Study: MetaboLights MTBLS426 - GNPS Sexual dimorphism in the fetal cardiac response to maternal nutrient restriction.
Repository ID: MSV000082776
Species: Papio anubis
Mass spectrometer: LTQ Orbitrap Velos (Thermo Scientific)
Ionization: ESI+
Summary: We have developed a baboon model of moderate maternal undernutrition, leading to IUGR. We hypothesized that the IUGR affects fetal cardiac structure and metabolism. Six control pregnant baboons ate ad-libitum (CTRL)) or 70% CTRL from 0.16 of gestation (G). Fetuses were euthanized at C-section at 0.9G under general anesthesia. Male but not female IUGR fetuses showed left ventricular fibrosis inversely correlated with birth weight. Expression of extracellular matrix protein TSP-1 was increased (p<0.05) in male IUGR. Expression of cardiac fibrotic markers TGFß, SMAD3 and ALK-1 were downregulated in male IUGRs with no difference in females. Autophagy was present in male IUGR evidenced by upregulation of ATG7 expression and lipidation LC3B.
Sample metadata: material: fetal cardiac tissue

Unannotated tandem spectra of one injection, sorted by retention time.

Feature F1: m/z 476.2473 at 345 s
123.116:4 159.050:2 216.035:100 217.028:4 244.091:8 262.058:58 263.218:3 298.218:7 326.178:2 344.294:5 375.348:5 413.361:3 419.273:2 420.278:3 431.160:26 444.223:2 458.238:19 459.322:18

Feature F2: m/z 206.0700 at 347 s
120.144:4 124.977:22 139.023:8 140.982:4 146.087:7 163.074:10 165.069:7 173.217:5 179.112:100 189.217:14

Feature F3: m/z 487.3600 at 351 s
102.091:10 103.094:2 123.116:2 184.169:19 185.173:17 186.176:6 198.148:1 202.108:1 216.122:1 302.196:2 303.200:2 304.203:2 347.250:1 375.173:1 386.271:2 387.275:5 443.026:1 487.364:100

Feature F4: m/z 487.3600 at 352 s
184.104:48 185.128:35 186.231:19 198.061:6 302.140:8 303.243:10 304.294:7 316.231:16 375.321:14 385.396:7 386.414:8 387.380:24 429.287:7 431.279:100 443.262:4 455.350:5 469.451:18 470.431:7

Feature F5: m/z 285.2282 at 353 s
143.110:15 169.188:5 182.040:2 185.091:100 197.172:4 199.128:2 201.085:4 223.053:4 225.077:3 228.213:11 242.266:6 253.189:4 267.195:11 268.183:5

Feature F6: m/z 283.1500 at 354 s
113.107:3 130.086:4 189.125:15 195.063:100 199.144:40 205.119:9 235.130:2 265.141:3 283.151:47

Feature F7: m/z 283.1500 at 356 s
113.080:15 133.064:7 180.153:5 183.064:6 189.168:20 195.085:68 199.085:51 205.083:15 209.203:5 220.126:23 225.174:7 226.085:7 235.127:11 237.122:8 247.224:9 251.162:11 265.116:100 266.074:9

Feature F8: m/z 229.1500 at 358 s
87.015:6 97.952:6 99.033:17 115.005:6 125.017:12 127.067:8 137.099:3 152.171:16 155.140:82 166.060:5 169.186:87 187.023:9 193.054:25 194.237:92 197.211:21 201.255:16 211.176:100 212.248:91

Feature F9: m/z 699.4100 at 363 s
123.117:3 166.158:1 202.107:26 216.123:25 228.122:1 242.141:1 284.185:6 298.201:6 402.212:3 416.228:4 445.257:1 485.286:13 499.301:5 567.364:1 581.378:2 599.389:2 699.405:100

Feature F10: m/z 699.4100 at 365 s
159.095:3 202.065:30 216.093:45 284.217:23 298.236:30 385.398:4 402.223:17 416.404:19 485.373:61 486.404:5 499.373:24 567.492:21 581.604:25 599.496:100 600.447:7 641.439:2 681.386:3 682.460:3

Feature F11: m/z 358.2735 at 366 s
132.081:12 146.181:18 155.114:20 169.083:15 197.127:19 199.081:13 213.162:18 223.095:14 226.173:67 227.083:31 240.181:13 287.085:15 298.191:22 299.180:33 327.386:19 340.294:70 341.169:100 350.197:17

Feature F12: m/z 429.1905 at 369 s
118.963:20 132.981:16 243.163:4 279.110:100 291.116:2 309.142:2 318.871:6 328.913:6 340.947:6 369.297:2 411.230:86

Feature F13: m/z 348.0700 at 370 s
111.987:3 135.966:100 194.115:2 221.137:5 226.156:3 230.082:7 246.167:4 248.007:3 276.243:3 285.186:2 305.083:4 306.183:2 316.214:13 319.382:4 330.251:13 331.126:7

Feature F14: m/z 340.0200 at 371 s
116.945:5 165.013:6 173.017:5 176.100:6 179.201:4 188.077:7 209.141:8 235.163:12 265.198:10 269.069:6 280.287:27 290.266:5 293.196:4 300.324:6 308.276:6 312.136:6 322.222:100 323.249:14

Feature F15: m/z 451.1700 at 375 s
239.055:4 241.130:7 285.118:5 295.324:7 387.327:10 390.467:7 391.252:13 392.128:7 394.318:14 395.167:100 407.106:5 415.470:5 419.417:19 428.475:10 432.821:14 433.423:62 434.369:6 451.168:16

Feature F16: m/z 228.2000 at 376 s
93.047:2 111.082:2 115.079:3 147.124:4 175.126:40 177.167:4 193.237:69 196.250:3 210.190:16 211.152:100 212.024:3

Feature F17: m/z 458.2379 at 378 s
159.016:3 164.869:2 168.170:5 216.104:83 216.996:3 242.273:3 244.117:100 244.956:8 279.202:4 325.279:4 326.329:11 363.361:3 413.195:3 425.944:2 433.150:3 439.688:5 440.347:10 441.329:6

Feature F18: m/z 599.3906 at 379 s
202.019:15 284.203:55 316.306:8 339.296:7 399.315:73 402.293:46 459.328:7 481.508:61 499.429:100 500.576:8 524.461:9 539.305:9 541.352:7 563.429:6 581.709:19 582.622:8 590.185:13 591.140:20

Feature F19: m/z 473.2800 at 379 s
102.091:8 118.043:6 123.116:7 125.930:5 138.115:5 164.992:6 168.139:12 253.944:5 333.169:12 352.732:7 373.197:26 473.286:100

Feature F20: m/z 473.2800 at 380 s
216.216:20 258.292:31 277.162:23 302.206:22 309.180:18 353.272:18 373.354:57 376.234:36 385.238:28 417.382:22 429.195:97 430.068:24 437.224:22 441.368:20 451.150:30 455.348:100 456.263:30 464.372:20

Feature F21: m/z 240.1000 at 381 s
127.012:18 154.023:4 165.028:3 181.059:25 191.044:3 208.061:1 209.054:43 221.092:4 222.086:43 240.096:100

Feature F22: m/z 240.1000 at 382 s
181.160:5 208.186:6 209.049:41 221.097:23 222.081:100 222.920:2

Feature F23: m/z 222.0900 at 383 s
105.014:10 121.056:8 126.057:19 152.121:7 154.008:47 162.078:9 164.200:25 166.193:6 177.112:11 179.134:16 180.044:35 180.958:18 184.934:10 191.037:24 194.246:28 203.097:47 204.091:100 205.046:7

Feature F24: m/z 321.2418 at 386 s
123.112:3 145.020:2 165.176:3 188.175:3 195.240:4 197.092:2 209.203:2 220.152:3 233.239:3 251.197:100 252.073:11 258.106:4 261.080:8 263.189:4 285.340:6 289.146:7 303.275:31 304.185:12

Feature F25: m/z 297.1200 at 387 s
111.053:2 129.098:2 133.065:27 145.087:2 151.019:6 168.172:2 169.108:4 195.169:7 227.149:3 237.244:6 241.196:3 243.181:3 251.177:6 255.138:6 261.320:10 265.249:7 279.183:100 280.155:4

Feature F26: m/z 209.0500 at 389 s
95.049:1 127.012:14 140.992:2 143.007:1 153.028:1 165.028:3 167.007:3 167.043:1 180.066:1 181.059:26 181.159:1 191.043:3 209.054:100

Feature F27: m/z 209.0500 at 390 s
93.012:6 107.082:6 109.058:5 111.042:7 117.038:7 126.952:22 133.160:5 135.072:9 139.069:5 149.061:19 151.181:5 159.086:13 163.139:4 165.116:31 167.085:35 177.050:16 180.996:100 191.047:44

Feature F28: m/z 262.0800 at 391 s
87.023:5 144.087:4 153.090:6 178.009:100 187.172:11 192.070:3 195.883:7 206.255:19 209.021:5 212.170:12 216.137:29 217.182:18 231.203:6 233.133:18 234.188:4 236.008:5 244.180:58 245.139:11

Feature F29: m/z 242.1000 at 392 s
90.952:6 128.016:5 177.927:5 183.066:8 198.881:5 211.060:11 222.086:18 224.092:73 242.103:100

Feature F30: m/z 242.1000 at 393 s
112.029:2 126.927:4 132.996:3 138.017:2 150.989:2 174.172:6 182.097:6 184.047:8 187.787:2 200.919:2 209.091:3 210.054:23 211.013:47 213.007:5 222.272:6 223.044:100 224.152:64 225.119:7

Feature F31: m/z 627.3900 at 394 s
102.091:11 123.116:2 184.169:7 204.974:1 243.958:1 244.118:16 251.956:1 265.776:1 302.196:5 326.196:6 341.038:1 385.268:7 437.313:1 444.220:3 461.002:1 467.351:1 527.300:3 627.384:100

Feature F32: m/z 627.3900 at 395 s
184.062:16 244.150:65 302.275:42 326.155:100 341.387:24 385.366:71 444.356:16 467.506:66 468.514:13 482.557:15 527.427:44 537.471:15 566.725:18 568.076:11 595.286:13 609.422:32 610.279:15 611.262:14

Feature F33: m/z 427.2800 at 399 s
111.077:4 123.104:6 129.036:8 140.146:15 185.170:4 203.126:3 258.281:49 269.264:54 287.302:10 315.292:6 367.304:4 380.363:100 381.273:11 382.351:7 383.185:4 385.417:3 409.462:25 410.438:18

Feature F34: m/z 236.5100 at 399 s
116.968:4 125.015:9 155.085:3 163.031:10 184.088:4 190.041:5 191.062:20 195.036:7 218.073:34 219.057:100 220.060:3

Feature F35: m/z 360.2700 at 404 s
84.983:34 102.975:9 130.153:4 145.026:37 163.115:7 181.208:21 199.158:13 216.234:4 217.153:4 283.234:46 284.067:6 301.172:100 302.231:5 328.228:8 332.119:4 342.190:24 343.335:14 351.889:4

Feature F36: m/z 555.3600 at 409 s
166.123:5 216.075:13 298.235:59 299.266:3 341.286:15 416.322:2 423.414:100 424.446:2

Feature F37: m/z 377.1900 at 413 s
83.094:4 84.018:5 86.064:4 122.097:6 123.160:7 124.999:27 140.128:8 170.052:100 191.065:11 193.150:4 197.103:24 220.198:6 275.085:3 304.168:9 341.246:7 345.387:7 359.217:46 360.203:57

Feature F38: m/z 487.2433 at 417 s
238.891:2 325.282:2 375.341:15 387.311:3 427.282:5 429.381:3 431.277:100 440.885:2 442.388:3 443.189:3 455.467:2 469.466:14 470.370:7 478.190:3 479.028:3

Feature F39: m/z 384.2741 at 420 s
85.044:17 135.099:17 145.024:15 163.151:37 181.164:15 205.238:27 255.244:21 270.168:16 316.147:18 323.698:16 324.304:32 325.319:34 348.383:16 352.400:29 358.377:16 362.874:23 366.379:51 367.281:100

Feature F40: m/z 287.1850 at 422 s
83.068:18 155.049:17 159.112:13 171.137:32 176.993:8 185.171:26 186.130:7 201.094:8 213.110:11 216.948:10 227.099:34 245.125:17 251.303:17 259.282:11 263.106:13 264.098:9 269.203:100 270.244:7

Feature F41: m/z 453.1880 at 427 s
166.190:14 189.203:12 206.143:13 210.206:21 213.117:28 241.236:11 286.240:13 316.366:12 319.201:19 331.219:42 355.206:10 379.253:11 393.354:10 421.471:20 426.935:13 431.335:15 435.377:100 436.322:22

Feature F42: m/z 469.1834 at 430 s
173.032:18 184.151:15 297.175:14 324.200:15 347.295:25 365.393:22 409.146:68 411.199:27 415.207:16 425.286:19 427.351:28 439.228:44 442.404:27 447.388:19 451.338:100 452.174:53 460.298:31 461.088:36

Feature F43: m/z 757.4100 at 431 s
260.156:23 298.317:33 342.383:69 385.248:17 416.243:19 418.511:13 499.502:100 543.560:74 581.658:36 657.424:12 692.003:14 696.309:13 713.818:34 720.313:13 725.702:18 735.711:27 739.423:49 740.560:39

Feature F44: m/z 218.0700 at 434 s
121.067:7 146.139:11 148.960:10 156.089:18 158.089:3 159.072:18 163.115:9 176.941:33 184.216:34 191.188:100

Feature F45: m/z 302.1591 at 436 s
101.075:5 106.041:4 115.009:7 122.157:8 123.131:100 124.990:5 133.020:6 139.896:4 165.993:5 170.145:37 214.101:3 215.230:4 241.258:11 260.143:7 261.059:4 267.327:12 284.330:61 285.204:12

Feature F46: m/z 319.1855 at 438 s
147.131:12 151.099:15 170.053:21 187.225:47 187.884:11 237.225:20 249.240:15 259.122:77 263.148:32 269.260:21 275.177:10 276.095:13 277.105:25 278.861:12 283.234:13 287.114:17 301.198:100 302.276:63

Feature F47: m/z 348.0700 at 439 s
112.095:6 136.017:100 167.017:3 213.109:2 216.137:4 218.197:3 229.258:3 250.098:4 278.255:3 288.036:7 302.169:4 307.101:9 313.168:4 322.107:6 325.199:4 328.234:3 330.233:22 331.235:8

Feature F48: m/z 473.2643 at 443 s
216.156:19 223.238:22 244.164:16 266.964:17 343.350:16 357.043:19 384.326:21 391.229:31 412.696:17 415.347:32 417.273:16 423.693:23 429.087:24 442.677:33 454.408:21 455.449:100 456.333:18 460.891:23

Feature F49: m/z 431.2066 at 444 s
259.157:10 279.325:16 281.254:25 297.083:34 311.356:30 318.992:27 321.018:49 343.117:19 371.119:26 373.315:19 375.329:100 383.300:12 395.347:21 399.324:15 405.211:21 412.682:21 413.410:57 414.290:14

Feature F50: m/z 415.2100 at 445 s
91.094:3 96.998:2 119.006:100 126.971:6 133.018:5 247.175:2 277.201:5 279.216:3 295.174:26 397.413:11

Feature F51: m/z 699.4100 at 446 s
123.117:4 166.159:1 202.107:22 216.123:28 228.122:1 284.185:11 285.182:1 298.200:8 340.024:1 372.715:1 402.208:3 416.228:3 485.286:13 499.300:7 567.355:1 581.382:2 599.396:2 699.405:100

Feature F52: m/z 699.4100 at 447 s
166.037:7 202.102:30 216.100:44 284.154:45 298.324:39 299.192:4 402.400:17 416.392:15 469.258:5 485.395:71 499.356:47 567.489:15 581.549:62 582.417:4 599.546:100 600.503:7 664.413:4 681.385:7

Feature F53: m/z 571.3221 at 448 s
156.124:4 202.107:12 331.238:9 371.198:100 372.263:9 381.374:4 402.412:5 453.223:6 490.081:5 511.257:13 513.359:4 524.513:10 528.196:4 535.138:6 539.367:4 549.245:7 553.396:15 554.370:3

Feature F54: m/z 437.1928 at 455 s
226.176:7 249.907:8 255.099:6 285.106:11 296.760:7 299.096:9 316.280:8 363.327:8 375.692:8 376.362:12 377.342:24 379.224:9 401.415:13 402.357:6 405.409:16 407.344:17 419.367:100 428.263:9

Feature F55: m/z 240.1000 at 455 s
98.975:5 105.033:5 125.015:3 127.012:42 154.023:7 161.060:12 162.063:3 165.028:6 180.066:3 181.059:55 181.170:6 191.044:5 195.057:6 205.041:4 208.060:4 209.054:93 221.093:14 222.085:100

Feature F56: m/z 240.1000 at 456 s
106.084:3 109.104:3 127.006:3 138.107:4 139.070:5 148.081:5 150.099:8 155.009:3 169.023:5 175.008:6 181.205:10 187.124:4 195.131:6 199.233:5 209.102:25 221.224:6 222.091:100 223.151:56

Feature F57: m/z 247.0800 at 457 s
91.078:9 131.090:8 132.987:7 145.156:7 149.070:9 153.071:8 154.955:40 177.180:37 180.976:11 189.237:43 193.179:11 203.064:9 205.025:8 215.191:21 219.197:17 221.054:9 229.137:100 229.895:13

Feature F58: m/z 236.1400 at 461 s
135.971:58 142.055:100 177.148:4 180.151:29 195.205:5 218.112:14 219.135:16

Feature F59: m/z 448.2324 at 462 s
141.092:18 142.118:7 290.280:7 297.127:10 308.168:5 316.925:7 318.241:13 360.352:7 385.395:15 388.262:7 392.279:5 405.209:9 407.122:6 410.334:6 413.351:7 430.165:25 431.346:100 432.267:18

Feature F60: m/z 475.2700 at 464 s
123.089:5 303.273:23 325.199:16 355.111:3 363.232:18 376.657:6 393.258:4 405.038:6 411.416:5 415.215:7 416.319:28 419.235:100 432.028:4 439.249:8 443.489:11 457.318:20 466.183:10 466.956:4

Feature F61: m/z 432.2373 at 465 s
187.123:6 216.098:14 216.943:6 296.176:6 315.307:6 321.092:35 323.030:21 327.790:7 331.104:8 373.095:15 384.777:8 387.455:9 390.155:6 391.312:7 397.275:29 401.274:19 415.258:63 416.284:100

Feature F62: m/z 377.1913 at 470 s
84.043:5 86.090:4 97.073:2 107.025:5 114.022:3 122.118:8 123.117:11 125.007:33 139.072:4 140.048:10 152.159:3 170.015:100 190.998:12 220.145:3 273.218:3 304.178:10 359.254:12 360.223:69

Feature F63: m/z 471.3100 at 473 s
102.026:94 123.132:15 128.043:7 170.184:4 184.136:48 286.170:6 302.248:39 321.328:5 371.445:4 411.186:8 418.727:4 421.848:5 424.412:100 425.392:8 439.353:4 453.340:23 454.324:8 462.812:11

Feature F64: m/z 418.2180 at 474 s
103.137:5 119.085:100 120.089:89 121.092:25 124.111:5 185.087:6 210.987:5 215.107:5 225.843:6 268.182:5 293.112:6 305.016:5 343.924:6 384.336:6

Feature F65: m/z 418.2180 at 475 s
118.992:50 120.062:44 121.093:10 157.080:5 281.268:5 297.217:18 298.178:4 329.328:7 338.211:5 340.333:5 359.232:6 374.222:6 382.315:10 395.840:6 400.346:100 401.365:20 402.060:4 409.148:4

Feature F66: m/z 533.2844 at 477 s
184.053:14 333.161:9 405.398:14 407.374:10 417.436:9 418.446:9 431.449:10 473.277:100 474.346:28 488.421:39 490.207:12 497.219:12 501.300:12 503.266:15 507.143:10 515.357:60 516.360:11 525.039:91

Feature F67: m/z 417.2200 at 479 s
117.111:4 119.018:100 120.006:76 121.001:24 126.952:9 132.995:4 134.067:5 151.052:3 249.215:3 271.258:7 278.196:7 279.211:6 295.301:6 296.160:17 297.174:24 381.352:5 399.386:52 400.331:3

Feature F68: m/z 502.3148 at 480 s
124.137:5 184.117:5 198.215:4 228.274:6 295.190:4 339.389:3 361.355:7 381.253:17 396.319:6 409.438:3 413.504:22 415.272:56 439.487:100 455.371:5 471.706:4 484.443:6 485.251:7 494.004:7

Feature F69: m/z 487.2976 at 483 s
107.085:3 116.107:100 123.117:25 125.096:6 141.090:2 142.122:4 198.185:3 316.212:3 319.109:7 375.171:11 440.297:3 487.297:10

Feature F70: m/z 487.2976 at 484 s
116.015:13 123.097:5 125.100:3 198.172:6 316.227:5 347.318:4 375.320:13 395.455:3 427.356:9 431.338:100 440.485:11 460.881:2 469.462:6 470.445:4

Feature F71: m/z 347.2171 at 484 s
136.062:100 230.871:5

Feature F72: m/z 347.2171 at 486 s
123.088:14 136.001:100 161.018:9 165.183:17 170.034:33 189.209:21 235.205:18 243.751:19 261.087:15 271.060:12 291.203:10 302.341:62 305.281:16 306.368:10 315.281:24 320.865:18 329.383:28 337.754:17

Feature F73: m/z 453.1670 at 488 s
227.215:10 244.226:10 259.143:22 271.174:19 298.258:100 299.225:42 301.203:22 311.219:10 315.192:12 319.147:38 320.239:16 365.123:12 379.130:27 393.124:29 397.335:10 409.087:15 435.345:93 436.413:13

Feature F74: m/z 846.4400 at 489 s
247.229:18 564.264:13 587.476:13 655.493:13 661.648:30 676.124:29 681.124:24 691.727:23 738.924:28 783.937:19 784.733:20 802.510:54 810.697:21 811.664:13 814.571:23 826.292:14 828.327:100 829.252:41
